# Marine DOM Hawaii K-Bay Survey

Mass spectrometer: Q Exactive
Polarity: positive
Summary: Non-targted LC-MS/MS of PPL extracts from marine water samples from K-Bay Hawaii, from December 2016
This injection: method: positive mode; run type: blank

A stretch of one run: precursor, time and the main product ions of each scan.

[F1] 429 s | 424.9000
76.9402 3
90.9767 100
220.9346 83
229.0469 4
288.9223 35
361.2903 4

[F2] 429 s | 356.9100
90.9767 100
91.9802 3
145.9694 3
146.9715 3
203.8831 3
220.9348 77
221.9374 3
288.9207 29

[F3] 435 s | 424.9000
90.9768 100
220.9348 89
288.9215 50
333.2409 5

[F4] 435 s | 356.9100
76.0887 2
90.9767 100
197.9104 3
220.9349 79
288.9223 26
355.0973 3

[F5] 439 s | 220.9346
87.0442 2
90.9767 100
91.0540 11
119.0491 40
135.0439 13
163.0391 25
163.0756 8
174.9849 21
178.1226 41
198.0008 7

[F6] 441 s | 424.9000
80.9477 5
90.9768 100
220.9348 100
229.8385 5
265.2410 5
287.0357 5
288.9220 59
337.7693 5
404.7374 5

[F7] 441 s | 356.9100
90.9768 100
220.9346 77
221.9375 4
288.9212 28
312.7649 3

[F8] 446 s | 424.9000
90.9767 100
205.9192 4
220.9349 85
288.9213 41

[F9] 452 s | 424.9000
90.9767 100
94.0205 4
220.9346 91
221.9397 6
282.7726 4
288.9218 45
300.6817 4
391.2062 4

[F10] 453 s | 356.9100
90.9767 100
187.8537 3
220.9348 87
288.9215 32
289.9245 3

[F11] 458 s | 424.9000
90.9767 100
108.9680 3
158.9655 4
173.9629 3
177.2045 3
206.0624 4
220.9349 71
288.9216 48
380.7433 4

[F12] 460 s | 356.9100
84.0087 2
90.9767 100
176.8205 2
220.9349 77
221.9372 4
256.3231 3
259.8451 3
287.8852 3
288.9215 25
348.8393 2

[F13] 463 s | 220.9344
90.9767 100
91.0541 11
118.0409 3
119.0492 46
135.0440 13
163.0390 27
163.0750 10
174.9847 22
178.1225 43
198.0005 11

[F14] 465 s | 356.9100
90.9767 100
190.1651 2
220.9347 72
288.9208 26

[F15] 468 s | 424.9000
81.0896 3
90.9767 100
220.9348 77
261.0150 4
288.9208 52
330.2421 4

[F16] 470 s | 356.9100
90.9766 100
220.9347 77
221.9394 4
271.7235 3
274.9359 3
278.2824 3
288.9217 33
347.9100 2

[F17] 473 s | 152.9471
89.0020 28
89.0128 100
98.0185 60
102.0218 29
107.0855 28
112.0505 38
112.0869 27
112.9667 27
127.0504 93
130.0166 47
130.9771 23
136.0868 27

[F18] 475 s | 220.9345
90.9767 100
91.0543 7
119.0492 39
135.0438 10
163.0391 25
163.0753 9
174.9850 16
178.1226 36
198.0007 6

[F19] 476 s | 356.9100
88.9700 2
90.9767 100
114.8975 2
220.9348 78
221.9375 3
229.8758 3
288.9214 34
289.9270 3
339.8641 3

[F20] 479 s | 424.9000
82.9452 3
90.9767 100
101.0598 8
171.9343 4
220.9345 92
288.9212 44

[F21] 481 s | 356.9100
90.9766 100
95.1170 2
108.1259 2
140.0984 2
220.9345 83
241.1053 3
288.9211 30

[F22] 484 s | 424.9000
90.9767 100
126.0241 3
136.1295 4
220.9348 92
257.9805 4
288.9218 43
357.1267 4

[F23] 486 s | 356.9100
90.9767 100
91.9802 3
143.0882 3
220.9349 73
288.9212 26

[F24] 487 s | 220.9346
84.9598 2
90.9767 100
91.0544 12
119.0491 37
135.0443 10
163.0391 27
163.0749 11
174.9853 15
178.1225 38
198.0006 8

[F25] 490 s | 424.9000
90.9767 100
98.0330 4
148.9588 3
191.0112 3
220.9342 99
221.9899 4
288.9209 40

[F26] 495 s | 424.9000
90.9767 100
152.8871 4
161.9387 4
188.9230 3
220.9348 80
288.9215 40
292.2137 4

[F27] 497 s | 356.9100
90.9767 100
147.9203 2
220.9348 63
221.9384 3
288.9211 25
297.7406 2

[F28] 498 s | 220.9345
90.9767 100
91.0543 11
119.0492 39
135.0441 8
163.0390 27
163.0754 7
174.9845 17
178.1225 43
198.0011 6

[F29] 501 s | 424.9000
80.9480 3
90.9767 100
220.9347 83
288.9210 43

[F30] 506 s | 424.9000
90.9767 100
146.1216 3
158.9652 3
220.9348 82
221.9397 4
231.0927 3
288.9211 38

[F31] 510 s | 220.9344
90.9767 100
91.0543 12
118.0410 2
119.0491 40
135.0439 10
163.0391 25
163.0752 7
174.9848 16
178.1225 31
198.0007 8

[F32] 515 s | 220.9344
90.9767 100
91.0542 11
119.0492 38
135.0445 10
163.0390 24
163.0751 6
174.9848 16
178.1226 39
198.0007 7

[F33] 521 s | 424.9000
87.9236 3
90.9767 100
208.7619 3
220.9343 78
288.9210 50

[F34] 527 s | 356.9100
90.9767 100
220.9347 82
225.2130 2
288.9217 31
339.2274 8

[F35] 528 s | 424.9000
90.9767 100
130.9989 3
220.9346 83
288.9217 51
293.3355 3
360.0479 4

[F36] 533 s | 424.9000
90.9767 100
182.0363 3
220.9348 73
288.9218 38
298.1506 3

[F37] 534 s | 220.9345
84.9600 2
90.9767 100
91.0541 10
119.0491 40
135.0437 11
163.0391 22
163.0753 7
174.9851 17
178.1226 39
198.0012 3

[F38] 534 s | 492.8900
90.9767 67
181.1627 4
184.8560 5
220.9349 83
239.1105 5
288.9216 100
289.9259 7

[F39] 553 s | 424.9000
90.9767 100
93.8557 3
220.9344 91
288.9212 60
318.6860 4
386.2545 4

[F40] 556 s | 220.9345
90.9767 100
91.0542 11
107.0492 2
119.0492 40
135.0445 14
163.0390 45
163.0754 17
174.9854 9
178.1227 45
198.0008 3

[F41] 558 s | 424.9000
79.9243 3
90.9766 100
171.7950 4
203.1782 4
220.9347 91
221.9367 4
288.9214 38
420.2015 4

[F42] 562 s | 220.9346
84.9598 2
90.9767 100
91.0545 11
119.0493 44
124.9519 2
135.0440 13
137.0966 3
153.9793 2
163.0389 40
163.0753 19
174.9850 5
178.1227 49
191.0492 2
198.0009 4

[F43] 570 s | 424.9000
90.9766 100
111.8558 4
220.9342 80
265.2124 5
288.9211 44
316.0183 5

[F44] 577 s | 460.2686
85.0287 2
107.0857 4
119.0855 100
120.0891 12
135.0801 27
167.9461 2
278.7451 2

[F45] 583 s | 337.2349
296.1497 24
337.2345 100

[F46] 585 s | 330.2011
83.0607 6
90.9767 19
98.9844 10
124.0869 65
125.0710 7
148.0869 8
165.1136 51
166.0976 25
171.0138 17
207.1240 100
208.1266 8
220.9342 8
239.1133 4

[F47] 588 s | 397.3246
83.8674 2
95.0161 2
97.0847 2
147.9121 2
379.2666 5
379.3137 100
380.3172 40
397.3251 36

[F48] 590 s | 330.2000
81.0702 4
83.0605 5
90.9769 7
98.9840 14
124.0869 73
148.0868 13
165.1136 64
166.0975 15
166.1165 5
171.0139 17
207.1243 100
208.1268 13
220.9353 5
239.1130 4

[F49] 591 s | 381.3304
87.0441 46
120.0893 3
129.0482 20
133.0976 2
145.0430 22
201.8969 3
242.0114 3
363.3174 4
365.2957 4
381.3297 100

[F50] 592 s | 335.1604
90.9765 18
106.0825 3
158.9646 5
213.1132 4
226.9517 5
335.1605 100

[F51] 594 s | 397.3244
145.0427 4
174.0962 2
356.8436 2
357.1475 4
379.3142 100
380.3166 50
397.3247 33

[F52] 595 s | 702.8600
90.9767 42
91.1208 2
103.8999 2
150.9896 2
158.9641 56
186.1747 2
225.1360 3
226.9516 100
294.9380 4
362.9279 16

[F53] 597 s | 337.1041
83.9083 1
89.9290 1
110.9943 1
184.8887 3
296.1487 5
299.0595 1
337.1043 100

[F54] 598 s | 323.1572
87.0442 39
91.9433 3
144.1462 3
148.0809 3
265.2102 4
323.1581 100

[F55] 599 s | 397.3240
117.0907 2
315.7514 2
357.1465 8
379.3139 100
380.3166 45
397.3229 23

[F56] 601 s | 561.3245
90.9768 3
97.0893 2
119.0581 2
128.8522 2
155.0666 2
220.9353 3
288.9220 3
329.8325 2
394.9101 3
457.2789 3
515.3179 15
516.3215 3
561.3249 100

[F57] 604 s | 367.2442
106.9659 1
184.8889 1
347.4232 1
367.2455 100

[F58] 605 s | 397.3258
133.0861 3
145.0424 3
357.1476 38
379.3139 100
379.3629 4
380.3165 42
397.3227 17

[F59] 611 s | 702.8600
90.9767 30
91.9253 2
158.9641 53
226.9516 100
227.9545 3
294.9389 4
362.9268 19
471.0284 2

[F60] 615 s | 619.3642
132.9664 3
211.0051 3
515.3168 4
573.3577 13
619.3661 100

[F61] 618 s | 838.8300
76.8879 2
76.9193 2
88.8817 3
90.9767 35
137.8502 3
158.9643 54
226.9517 100
294.9360 3
321.7665 3
362.9257 26
373.8860 3
430.9160 19
431.9143 3
657.1357 3

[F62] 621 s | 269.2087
83.0857 1
84.0354 1
85.0648 1
90.9768 2
93.0700 1
95.0853 1
111.0803 1
113.9541 1
132.9865 1
135.1163 1
184.8890 2
239.8299 1
251.2000 1
269.2085 100

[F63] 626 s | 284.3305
80.9482 15
85.1013 2
90.9767 7
107.9667 6
184.8887 3
216.9237 2
233.9002 2
242.2843 7
243.1348 6
243.2873 48
244.2912 2
261.8955 2
268.1272 2
284.3307 100

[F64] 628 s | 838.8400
90.9766 26
158.9644 36
226.9516 100
294.9392 4
362.9262 20
430.9134 19
555.6692 2

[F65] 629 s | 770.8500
89.0598 2
90.9767 40
158.9643 48
226.9517 100
227.9542 2
362.9267 23
430.9124 12

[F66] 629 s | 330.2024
83.0604 9
95.0850 4
113.0597 9
124.0870 74
148.0871 17
153.0036 9
155.0191 6
165.1137 67
166.0979 20
166.1170 7
171.0141 36
207.1242 100
208.1278 16
239.1132 11

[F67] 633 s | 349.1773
89.0598 17
90.9768 16
109.1177 4
151.0964 5
199.1698 5
244.1467 3
306.8766 4
349.1786 100

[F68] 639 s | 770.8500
87.0442 4
90.9767 36
158.9642 52
226.9517 100
227.9551 5
294.9383 4
362.9263 20
430.9124 11

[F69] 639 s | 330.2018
83.0606 9
124.0870 67
125.0903 6
148.0873 12
153.0034 3
155.0186 5
165.1136 60
166.0973 26
166.1169 7
171.0139 34
172.0136 3
207.1241 100
208.1273 15
239.1126 6

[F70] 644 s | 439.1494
87.0442 36
89.0598 3
90.9767 5
357.1469 15
358.1514 2
371.1632 100
372.1660 29

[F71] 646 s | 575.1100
90.9768 10
158.9643 4
184.8893 6
210.9181 3
240.1826 3
243.9404 3
333.2587 3
336.6713 3
371.1635 100
372.1663 24
403.4614 3
439.1513 28
507.1385 4
575.1058 12

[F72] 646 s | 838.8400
87.0443 5
90.9767 35
158.9642 48
226.9518 100
227.9556 3
294.9391 8
362.9258 33
430.9139 21

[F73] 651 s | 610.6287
135.0033 3
270.9770 2
281.2950 36
282.2782 100
283.2830 22
299.3054 24
300.3087 5
309.3262 31
310.3089 83
311.3134 28
327.3360 23
328.3400 5
565.5662 32
566.5697 20

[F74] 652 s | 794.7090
513.4390 41
514.4422 13
713.6714 1
794.7118 100

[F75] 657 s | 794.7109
513.4390 46
514.4426 17
794.7112 100

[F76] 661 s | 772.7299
210.1854 100
211.1888 12
227.2121 25
228.2153 4
474.4307 6
475.4338 2
491.4573 15
492.4606 5

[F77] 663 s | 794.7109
513.4393 47
514.4424 16
794.7114 100

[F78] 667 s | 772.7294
210.1852 100
211.1887 13
227.2118 27
228.2148 3
474.4307 7
475.4340 2
491.4572 15
492.4616 5

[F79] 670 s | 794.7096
513.4391 46
514.4424 18
794.7109 100

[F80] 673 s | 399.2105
83.0857 6
98.9842 4
100.0756 2
101.0962 8
125.0000 1
143.0103 3
156.1383 7
199.0729 18
200.0760 2
243.0723 3
299.1617 7
300.1649 2
311.2935 1
399.2112 100

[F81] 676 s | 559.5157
89.0597 1
90.9768 1
129.9877 1
135.0030 1
158.9646 1
162.9970 1
218.9199 1
417.8915 1
559.5165 100

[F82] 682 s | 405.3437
83.0858 4
142.1591 100
184.8890 11
252.8759 3
405.3423 18

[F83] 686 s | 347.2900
75.1069 2
202.0284 2
344.0365 2
347.2919 100

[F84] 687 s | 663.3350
87.0442 30
90.9767 15
117.0906 5
327.0786 8
383.1391 5
439.2026 18
495.2645 33
496.2688 12
543.3869 13
551.3286 11
552.3364 8
607.3896 10
608.3867 4
663.3343 100

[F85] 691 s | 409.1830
89.0420 4
116.0528 74
117.0567 4
128.1434 2
172.1155 100
173.1190 11
204.0876 22
205.0907 3

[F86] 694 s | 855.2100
87.0441 4
90.9767 15
91.0575 11
107.9669 9
158.9644 25
226.9518 60
243.9407 17
287.0058 4
357.0671 6
361.0280 5
362.9279 4
379.9160 4
447.9045 9
855.2062 100

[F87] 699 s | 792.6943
80.9483 1
90.9765 2
130.1593 3
158.9641 3
216.9221 3
226.9518 3
511.4237 25
512.4265 9
513.4388 24
514.4424 9
528.6536 1
759.0528 1
792.6951 100

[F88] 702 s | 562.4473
79.9764 1
87.0440 1
90.9767 24
107.9668 2
137.8442 1
158.9641 17
213.0761 1
226.9517 7
320.2193 5
448.4838 1
562.4446 100

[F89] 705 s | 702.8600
87.0442 5
90.9767 41
158.9642 58
226.9517 100
227.9554 4
294.9371 5
362.9261 19
430.9140 4

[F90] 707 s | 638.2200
87.0442 100
90.9767 14
101.0707 5
129.9876 12
162.9977 21
203.1265 4
226.9521 10
230.9850 13
265.9615 4
283.2631 5
298.9713 15
309.3248 6
310.3093 17
327.3371 5

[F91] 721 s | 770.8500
90.9767 38
158.9642 52
226.9517 100
227.9545 3
294.9376 5
362.9268 23
430.9136 10
